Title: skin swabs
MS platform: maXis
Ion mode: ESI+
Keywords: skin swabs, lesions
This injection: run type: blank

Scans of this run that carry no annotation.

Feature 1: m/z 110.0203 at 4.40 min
82.9978 100
87.0033 86
98.0113 98
99.0105 95
110.0191 54

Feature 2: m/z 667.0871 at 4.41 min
219.9676 7
254.9956 8
289.9446 7
351.9705 11
383.9772 6
393.9697 7
479.9930 7
545.6593 6
622.0317 100
623.0573 15

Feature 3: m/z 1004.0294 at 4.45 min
129.0480 19
226.1083 39
265.1172 15
321.0484 26
668.8199 19
685.6874 24
728.5016 17
779.1136 16
943.9941 100
945.0200 35

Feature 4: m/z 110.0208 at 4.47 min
87.0051 26
93.0265 18
98.0168 100
110.0216 73

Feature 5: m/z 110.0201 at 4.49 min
78.0051 4
87.0044 29
90.9478 22
99.0113 27
99.1040 6
99.9424 23
110.0194 100

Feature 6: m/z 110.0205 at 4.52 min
77.9992 20
86.0073 24
86.0595 4
87.0021 6
90.0092 79
98.0173 19
110.0200 100

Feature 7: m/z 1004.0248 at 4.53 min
236.1571 16
310.7587 8
348.9839 14
400.9325 9
639.8494 9
943.9851 100
944.9824 16
949.7979 9
965.5353 9
985.0358 12

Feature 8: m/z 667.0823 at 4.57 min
201.0187 10
386.8220 15
411.9809 11
475.9882 12
487.3385 12
539.9832 10
540.0222 17
621.9781 13
622.0306 100
646.9302 15

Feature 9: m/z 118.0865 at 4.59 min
107.5193 15
118.0862 100

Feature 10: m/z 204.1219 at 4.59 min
109.0976 22
186.1090 49
204.1248 100

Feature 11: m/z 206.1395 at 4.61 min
125.9852 34
148.9471 25
151.0285 31
166.9600 38
185.0682 47
206.1421 100

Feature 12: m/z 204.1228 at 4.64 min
98.0715 15
159.9657 18
169.0205 18
174.1150 27
185.0964 13
186.1058 10
186.9543 38
204.1243 100

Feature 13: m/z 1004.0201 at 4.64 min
274.1141 13
434.8879 10
439.2301 15
491.9597 12
624.7328 11
699.3262 12
761.8195 19
873.0447 13
943.9933 100
944.5718 16

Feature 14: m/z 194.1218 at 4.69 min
101.0634 100
135.0395 13
175.0969 55

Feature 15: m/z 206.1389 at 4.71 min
147.9950 6
148.9324 6
176.9648 20
193.9972 14
206.1417 100

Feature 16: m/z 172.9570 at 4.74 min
113.9632 91
126.0616 94
130.9691 90
131.9214 67
131.9332 100
132.0015 83
149.9409 89
151.9808 60
156.1066 91

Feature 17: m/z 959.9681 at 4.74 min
601.9350 32
706.5313 27
781.0103 35
822.9308 27
825.9894 27
833.5510 32
886.5867 27
956.1972 46
958.0753 40
959.9741 100

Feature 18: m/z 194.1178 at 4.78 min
118.9996 18
135.0430 17
154.9691 17
154.9837 20
172.9770 18
176.0512 14
194.1178 100

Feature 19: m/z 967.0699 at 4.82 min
228.1210 5
341.9332 4
565.9634 5
657.9821 4
677.9691 16
789.9886 9
921.9244 8
922.0115 100
923.0176 38
924.0078 9

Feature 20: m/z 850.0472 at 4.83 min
129.0535 7
227.1336 9
287.1605 10
384.8254 8
500.9530 10
543.9640 8
675.9750 11
808.0016 100
809.0163 16
850.0504 35

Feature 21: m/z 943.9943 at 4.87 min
523.3290 12
570.6179 12
579.0308 10
594.7773 12
613.3690 11
638.8056 13
656.8277 18
717.0086 10
778.6542 12
943.9963 100

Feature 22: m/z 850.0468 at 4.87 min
227.9319 17
299.9296 12
320.9142 12
563.9767 19
635.9569 13
807.9295 11
807.9967 100
809.0208 30
823.4792 15
850.0565 45

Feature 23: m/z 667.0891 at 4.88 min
269.9391 12
282.0764 19
333.9547 16
372.7996 14
381.7404 13
439.2550 13
541.0087 15
608.9890 14
621.9840 14
622.0287 100

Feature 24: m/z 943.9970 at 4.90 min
183.1441 25
185.1119 20
212.1028 22
386.9655 16
427.2036 16
490.8011 19
560.8904 17
583.0269 22
728.5225 16
943.9879 100

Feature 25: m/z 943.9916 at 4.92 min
230.1072 16
397.9371 10
408.0308 11
412.9255 11
433.9137 11
552.1323 13
583.6884 18
754.2008 11
862.8342 13
943.9896 100

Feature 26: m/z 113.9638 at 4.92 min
113.0667 4
113.9634 100

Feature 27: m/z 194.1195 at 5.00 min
83.0206 12
99.9834 14
151.9358 9
194.1179 100

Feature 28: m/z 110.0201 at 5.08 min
77.9991 81
87.0049 32
91.9528 7
98.0135 32
99.0089 46
110.0182 100

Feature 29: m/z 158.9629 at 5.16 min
89.9411 26
97.9682 17
101.0097 16
102.0920 28
141.9588 100
147.9605 23
153.9556 36
153.9948 18

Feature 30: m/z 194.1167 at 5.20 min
97.0957 9
125.0544 100
133.1090 47
139.9920 14
167.0690 43
169.9890 69

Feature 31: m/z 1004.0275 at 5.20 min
84.9109 17
161.1286 16
257.2219 17
404.7903 10
476.9453 12
533.8954 11
715.4764 13
922.0181 17
943.9881 100
982.5232 11

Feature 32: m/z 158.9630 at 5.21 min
102.0919 100
141.0930 70
141.9651 96

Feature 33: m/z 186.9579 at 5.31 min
128.9523 25
144.9213 33
145.9311 100
145.9486 39
158.1194 20
163.1134 27
163.1556 35
164.9434 22
181.9527 56
186.9584 34

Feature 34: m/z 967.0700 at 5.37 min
227.9295 7
280.0168 6
299.9408 7
382.9234 8
447.2567 6
565.9753 8
677.9739 6
790.0067 12
922.0122 100
923.0106 22

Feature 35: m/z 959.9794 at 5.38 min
131.1191 31
195.0171 33
277.2162 31
386.9673 35
563.9766 32
642.5388 33
771.6603 29
825.9720 42
844.8362 29
897.3374 100

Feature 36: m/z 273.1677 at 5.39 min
107.0690 40
114.9408 32
209.1426 27
269.0584 25
271.1587 33
273.1673 100

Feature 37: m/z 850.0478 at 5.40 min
175.9953 8
246.0184 6
295.9673 6
319.9330 8
453.0094 7
676.9707 7
746.8804 7
807.9980 100
808.9890 16
850.0527 42

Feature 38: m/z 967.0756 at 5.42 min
198.1170 5
319.9234 5
433.9549 8
514.8826 7
543.9807 7
677.9822 6
789.9936 13
922.0159 100
923.0146 31
923.9943 11

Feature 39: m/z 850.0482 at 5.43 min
268.9209 10
370.9698 8
381.9583 8
431.9603 10
469.0039 11
543.9595 7
675.9772 20
808.0066 100
809.0012 24
850.0540 32

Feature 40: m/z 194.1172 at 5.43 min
112.0759 17
135.0515 14
169.9471 19
172.9803 13
176.0760 15
194.1207 100

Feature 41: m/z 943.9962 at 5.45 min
198.1080 26
301.2932 19
306.8932 19
439.3217 13
497.0523 15
560.9822 14
603.5923 13
682.3604 13
838.9856 13
944.0038 100

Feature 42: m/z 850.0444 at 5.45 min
176.0020 7
222.1610 6
319.9202 6
431.9618 6
543.9573 10
675.9753 13
805.8815 6
808.0020 100
808.9946 6
850.0491 23

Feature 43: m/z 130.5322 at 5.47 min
77.9957 19
88.0051 54
88.0508 33
99.0005 40
99.0138 42
110.0212 100
111.0201 31
113.0638 46

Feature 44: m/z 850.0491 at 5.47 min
240.0076 17
277.9229 10
433.9417 10
460.9734 10
660.7283 10
675.9688 20
676.9886 10
677.9667 12
807.9981 100
809.0285 15

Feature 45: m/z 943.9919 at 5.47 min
131.0868 15
173.1351 10
409.0732 13
494.7703 12
638.9445 15
795.1299 12
800.1718 9
846.4394 10
907.0968 9
943.9881 100

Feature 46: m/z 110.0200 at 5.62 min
77.9999 13
87.0036 17
90.0091 12
96.0092 15
97.0075 12
99.0126 28
100.0266 2
110.0204 100

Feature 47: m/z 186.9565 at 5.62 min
127.0960 55
141.9654 34
143.9940 47
145.1023 54
145.9280 59
163.9403 100
169.9749 47
176.0212 27
186.9553 89

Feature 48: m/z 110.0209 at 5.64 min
99.0132 61
110.0193 100

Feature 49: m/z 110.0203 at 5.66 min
77.9997 72
87.0065 74
99.0138 84
99.9467 90
110.0196 100

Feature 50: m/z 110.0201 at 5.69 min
77.9995 34
88.0234 79
89.0269 16
89.1244 58
90.0067 100
90.8610 12
99.9510 55
110.0187 62

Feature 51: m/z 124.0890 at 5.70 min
79.0180 23
124.0870 100

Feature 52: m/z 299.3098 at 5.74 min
132.0912 22
159.1128 17
191.9533 23
235.1088 12
257.2613 24
258.2416 18
282.2791 100
295.1948 14
297.2355 11
299.3121 18

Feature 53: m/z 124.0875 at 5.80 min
100.9408 27
107.0598 32
113.9558 16
115.9616 20
124.0903 100

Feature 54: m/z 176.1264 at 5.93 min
133.9269 14
158.9615 13
173.0396 35
176.1290 100

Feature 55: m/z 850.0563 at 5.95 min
287.9980 9
462.0197 8
471.9468 10
543.9520 21
583.9930 10
676.9774 12
808.0088 100
808.2512 10
808.9958 14
809.9910 8

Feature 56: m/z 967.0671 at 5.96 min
242.2088 12
243.0044 9
451.9625 11
453.9427 12
677.9792 12
790.3253 14
809.9870 16
922.0031 100
923.0444 13
924.0163 10

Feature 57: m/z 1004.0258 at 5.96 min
207.9969 27
257.2271 27
258.2292 25
355.0510 26
362.0645 27
829.7369 26
840.3436 23
943.9822 99
944.0239 100
964.0247 36

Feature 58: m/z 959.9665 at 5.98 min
565.9557 18
632.7006 31
687.8754 18
712.3757 34
783.0193 18
867.0320 18
880.1214 23
909.0045 17
957.9807 33
959.9595 100

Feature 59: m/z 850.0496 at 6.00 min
248.9354 9
301.1546 9
412.9211 8
441.9928 11
655.9836 19
675.9766 12
754.4694 8
808.0050 100
809.0079 11
850.0420 64

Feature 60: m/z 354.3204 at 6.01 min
75.0364 33
135.0815 35
135.0996 35
147.0852 34
258.2379 33
286.2688 27
295.2267 29
331.2199 33
331.3019 100
354.3204 100
